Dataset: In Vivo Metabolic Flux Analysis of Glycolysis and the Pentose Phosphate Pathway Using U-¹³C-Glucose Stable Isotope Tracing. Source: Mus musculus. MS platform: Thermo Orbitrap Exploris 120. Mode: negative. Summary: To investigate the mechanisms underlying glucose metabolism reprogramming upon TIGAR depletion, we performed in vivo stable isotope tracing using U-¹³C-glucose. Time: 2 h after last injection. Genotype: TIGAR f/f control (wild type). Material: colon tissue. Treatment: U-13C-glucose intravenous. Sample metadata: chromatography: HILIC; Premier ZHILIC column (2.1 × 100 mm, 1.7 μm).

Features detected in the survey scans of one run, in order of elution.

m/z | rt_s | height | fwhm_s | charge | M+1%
237.9561 | 273 | 2.4e5 | 2 | 1 | 17
220.9295 | 273 | 2.3e5 | 3 | 1 | 25
273.9422 | 274 | 5.5e5 | 3 | 1 | 12
255.9317 | 274 | 5.2e5 | 3 | 1 | 12
100.9336 | 274 | 2.7e5 | 4 | - | -
176.0282 | 274 | 9.4e5 | 3 | - | -
168.9893 | 274 | 4.2e5 | 3 | - | -
159.9392 | 274 | 3.1e5 | 7 | - | -
240.8707 | 274 | 2.4e5 | 2 | - | -
194.9058 | 274 | 2.0e6 | 2 | - | -
117.9287 | 274 | 7.6e5 | 2 | 1 | 8
114.9341 | 274 | 3.2e5 | 3 | - | -
124.0074 | 274 | 2.8e5 | 3 | - | -
195.9058 | 274 | 2.7e5 | 2 | - | -
134.8947 | 275 | 6.8e5 | 2 | - | -
99.9258 | 275 | 3.0e5 | 5 | - | -
158.9391 | 275 | 2.0e6 | 5 | - | -
361.0907 | 275 | 1.0e6 | 2 | 1 | 24
784.1499 | 275 | 9.1e5 | 3 | 1 | 35
195.0510 | 276 | 1.5e6 | 1 | - | -
147.0299 | 276 | 6.2e5 | 2 | - | -
471.1832 | 276 | 5.7e5 | 2 | 1 | 44
198.0610 | 276 | 4.3e5 | 1 | - | -
124.0074 | 276 | 3.7e5 | 3 | - | -
328.1241 | 276 | 3.1e5 | 2 | - | -
331.1342 | 276 | 2.7e5 | 2 | - | -
321.0827 | 276 | 5.3e5 | 3 | 1 | 13
168.0431 | 276 | 5.4e5 | 1 | - | -
118.0510 | 276 | 3.3e5 | 2 | - | -
199.0644 | 276 | 2.6e5 | 3 | - | -
402.1646 | 277 | 1.2e6 | 3 | 1 | 33
171.0064 | 277 | 7.4e5 | 2 | - | -
127.0513 | 277 | 6.5e5 | 3 | - | -
887.2399 | 277 | 2.7e5 | 4 | - | -
131.0462 | 277 | 8.6e5 | 1 | - | -
277.1405 | 277 | 6.1e5 | 3 | 1 | 9
433.0551 | 277 | 5.7e5 | 5 | - | -
196.0543 | 277 | 4.5e5 | 5 | - | -
375.1537 | 277 | 3.3e5 | 3 | - | -
1027.4034 | 277 | 2.8e5 | 4 | 1 | 45
259.0129 | 277 | 1.9e6 | 4 | 1 | 9
135.0299 | 277 | 1.9e6 | 4 | - | -
195.0510 | 277 | 1.7e6 | 4 | - | -
398.1197 | 277 | 6.3e5 | 5 | 1 | 16
655.2228 | 277 | 6.2e5 | 4 | - | -
197.0577 | 277 | 3.7e5 | 6 | - | -
346.1271 | 277 | 2.9e5 | 3 | 1 | 23
331.1276 | 277 | 2.5e5 | 3 | - | -
292.0722 | 277 | 2.3e5 | 5 | - | -
171.0064 | 278 | 1.1e6 | 3 | - | -
168.0431 | 278 | 1.1e6 | 2 | - | -
78.9590 | 278 | 9.3e5 | 3 | - | -
152.9958 | 278 | 8.7e5 | 4 | - | -
428.1091 | 278 | 7.7e5 | 3 | 1 | 18
257.0431 | 278 | 6.7e5 | 3 | - | -
74.0247 | 278 | 6.0e5 | 2 | - | -
630.1368 | 278 | 5.7e5 | 4 | 1 | 21
287.9943 | 278 | 4.2e5 | 4 | - | -
832.3011 | 278 | 3.8e5 | 4 | 1 | 28
359.0185 | 278 | 3.3e5 | 5 | - | -
499.1828 | 278 | 3.2e5 | 3 | 1 | 23
78.9582 | 278 | 3.1e5 | 3 | - | -
374.0312 | 278 | 3.1e5 | 5 | - | -
319.1268 | 278 | 2.7e5 | 3 | - | -
265.0332 | 278 | 2.6e5 | 4 | - | -
201.0710 | 278 | 8.9e5 | 3 | 1 | 10
104.0353 | 278 | 7.6e5 | 1 | - | -
203.0866 | 278 | 7.4e5 | 4 | - | -
198.0611 | 278 | 4.9e5 | 4 | - | -
770.3009 | 278 | 4.7e5 | 4 | 1 | 34
118.0510 | 278 | 4.2e5 | 3 | - | -
256.0954 | 278 | 2.5e5 | 3 | - | -
131.0462 | 278 | 2.0e6 | 1 | 1 | 7
202.0788 | 278 | 1.3e6 | 4 | 1 | 16
147.0299 | 278 | 1.3e6 | 2 | - | -
245.0901 | 278 | 6.4e5 | 3 | - | -
299.1015 | 278 | 6.4e5 | 3 | - | -
75.0087 | 278 | 5.1e5 | 6 | - | -
92.0345 | 278 | 4.6e5 | 21 | - | -
319.0913 | 278 | 3.1e5 | 4 | - | -
671.1967 | 278 | 2.6e5 | 4 | - | -
474.9641 | 278 | 2.6e5 | 4 | 1 | 23
432.0575 | 278 | 2.3e5 | 5 | - | -
388.1490 | 278 | 1.2e6 | 3 | 1 | 13
113.0357 | 278 | 9.0e5 | 3 | 1 | 8
305.1355 | 278 | 7.7e5 | 4 | - | -
492.0786 | 278 | 6.5e5 | 5 | - | -
912.3252 | 278 | 5.8e5 | 4 | 1 | 38
133.0143 | 278 | 4.5e5 | 6 | - | -
243.0768 | 278 | 4.1e5 | 3 | - | -
134.0472 | 278 | 3.6e5 | 11 | - | -
245.1143 | 278 | 2.9e5 | 3 | - | -
170.0572 | 278 | 2.4e5 | 5 | - | -
168.9893 | 279 | 4.6e5 | 4 | - | -
228.0642 | 279 | 4.4e5 | 2 | - | -
114.0197 | 279 | 4.2e5 | 3 | - | -
102.0561 | 279 | 2.3e5 | 3 | - | -
131.0462 | 279 | 1.9e6 | 2 | - | -
187.1088 | 279 | 6.3e5 | 4 | - | -
246.9870 | 279 | 2.5e5 | 7 | - | -
74.0247 | 280 | 1.8e6 | 4 | - | -
307.0671 | 280 | 1.3e6 | 2 | 1 | 14
87.0087 | 280 | 8.7e5 | 3 | - | -
272.0864 | 280 | 3.3e5 | 4 | - | -
129.0193 | 280 | 1.1e6 | 5 | - | -
258.0707 | 280 | 9.4e5 | 3 | 1 | 14
186.0384 | 280 | 3.1e5 | 4 | - | -
87.0087 | 281 | 1.0e6 | 1 | - | -
265.9955 | 281 | 3.8e5 | 3 | 1 | 17
194.9057 | 281 | 3.5e5 | 1 | - | -
446.1515 | 281 | 3.3e5 | 3 | 1 | 21
111.0088 | 281 | 2.9e5 | 4 | - | -
196.9295 | 281 | 2.9e5 | 2 | - | -
219.9761 | 281 | 2.4e5 | 3 | - | -
191.9838 | 281 | 7.6e5 | 5 | - | -
220.9740 | 281 | 3.6e5 | 5 | 1 | 12
99.0087 | 281 | 3.4e5 | 8 | - | -
114.9493 | 282 | 3.6e5 | 12 | - | -
161.0455 | 282 | 2.4e5 | 1 | - | -
134.8947 | 282 | 8.9e5 | 2 | - | -
136.8917 | 282 | 3.2e5 | 3 | - | -
195.9058 | 283 | 4.6e5 | 2 | - | -
170.0458 | 283 | 2.6e5 | 2 | - | -
240.8707 | 283 | 2.5e5 | 3 | - | -
99.0087 | 283 | 7.5e5 | 1 | - | -
90.0188 | 283 | 6.5e5 | 1 | - | -
85.0295 | 283 | 5.3e5 | 4 | - | -
114.9341 | 283 | 4.9e5 | 3 | - | -
88.0121 | 283 | 4.5e5 | 1 | - | -
172.0525 | 283 | 3.1e5 | 1 | - | -
158.9391 | 284 | 2.4e6 | 5 | - | -
377.0855 | 284 | 9.4e5 | 2 | 1 | 15
141.0176 | 284 | 1.5e6 | 1 | - | -
341.0296 | 284 | 2.5e5 | 2 | - | -
100.0677 | 284 | 2.4e5 | 1 | - | -
526.1080 | 284 | 2.4e5 | 2 | - | -
408.1623 | 284 | 2.4e5 | 2 | - | -
175.0625 | 284 | 3.0e5 | 1 | - | -
317.1290 | 284 | 2.2e6 | 2 | - | -
117.9287 | 284 | 2.1e6 | 4 | - | -
293.0983 | 284 | 1.2e6 | 2 | - | -
171.0492 | 284 | 1.2e6 | 2 | - | -
120.0383 | 284 | 8.7e5 | 2 | - | -
98.0611 | 284 | 7.8e5 | 2 | - | -
294.1016 | 284 | 7.1e5 | 2 | - | -
118.9269 | 284 | 6.3e5 | 5 | - | -
327.0868 | 284 | 6.3e5 | 2 | - | -
223.0927 | 284 | 6.2e5 | 2 | - | -
296.1083 | 284 | 5.8e5 | 2 | - | -
221.0860 | 284 | 5.7e5 | 2 | - | -
222.0894 | 284 | 5.3e5 | 2 | - | -
293.1797 | 284 | 5.0e5 | 4 | - | -
100.0678 | 284 | 4.3e5 | 2 | - | -
122.0451 | 284 | 4.0e5 | 3 | - | -
235.9790 | 284 | 3.6e5 | 13 | - | -
100.0404 | 284 | 3.0e5 | 2 | - | -
166.9751 | 284 | 2.9e5 | 3 | - | -
224.0961 | 284 | 2.8e5 | 2 | - | -
199.0013 | 284 | 2.6e5 | 2 | - | -
172.0526 | 285 | 1.7e6 | 2 | - | -
220.0827 | 285 | 1.5e6 | 2 | - | -
96.9696 | 285 | 1.1e6 | 4 | - | -
292.0950 | 285 | 1.0e6 | 2 | - | -
173.0559 | 285 | 8.2e5 | 2 | - | -
482.9985 | 285 | 6.2e5 | 3 | - | -
232.0939 | 285 | 5.8e5 | 2 | - | -
295.1051 | 285 | 5.4e5 | 2 | - | -
173.0932 | 285 | 5.4e5 | 4 | - | -
226.1028 | 285 | 4.8e5 | 2 | - | -
174.0592 | 285 | 4.1e5 | 2 | - | -
143.0350 | 285 | 3.5e5 | 3 | - | -
218.0333 | 285 | 3.5e5 | 3 | - | -
322.9455 | 285 | 3.2e5 | 3 | - | -
196.0545 | 285 | 2.6e5 | 4 | - | -
145.0619 | 285 | 1.1e6 | 2 | - | -
114.9341 | 285 | 1.0e6 | 5 | - | -
78.9590 | 285 | 5.5e5 | 4 | - | -
114.0197 | 285 | 2.7e5 | 2 | - | -
95.0138 | 285 | 2.5e5 | 2 | - | -
486.9990 | 285 | 2.0e6 | 2 | 1 | 16
97.0295 | 285 | 1.7e6 | 2 | - | -
367.1053 | 285 | 1.7e6 | 3 | 1 | 14
483.9996 | 285 | 1.6e6 | 3 | - | -
135.0299 | 285 | 1.5e6 | 3 | - | -
484.9981 | 285 | 1.4e6 | 2 | 1 | 50
481.0005 | 285 | 8.5e5 | 3 | - | -
115.0037 | 285 | 6.2e5 | 4 | - | -
184.0729 | 285 | 6.1e5 | 2 | - | -
133.0143 | 285 | 5.6e5 | 4 | - | -
123.0484 | 285 | 5.3e5 | 2 | - | -
472.9545 | 285 | 4.8e5 | 3 | - | -
160.0615 | 285 | 4.2e5 | 2 | - | -
128.0354 | 285 | 4.0e5 | 2 | - | -
284.0987 | 285 | 3.9e5 | 2 | - | -
351.9143 | 285 | 3.9e5 | 3 | - | -
166.0543 | 285 | 3.5e5 | 3 | - | -
324.9463 | 285 | 3.1e5 | 4 | - | -
173.0091 | 285 | 3.1e5 | 3 | - | -
297.1117 | 285 | 2.6e5 | 2 | - | -
131.0350 | 285 | 2.4e5 | 3 | - | -
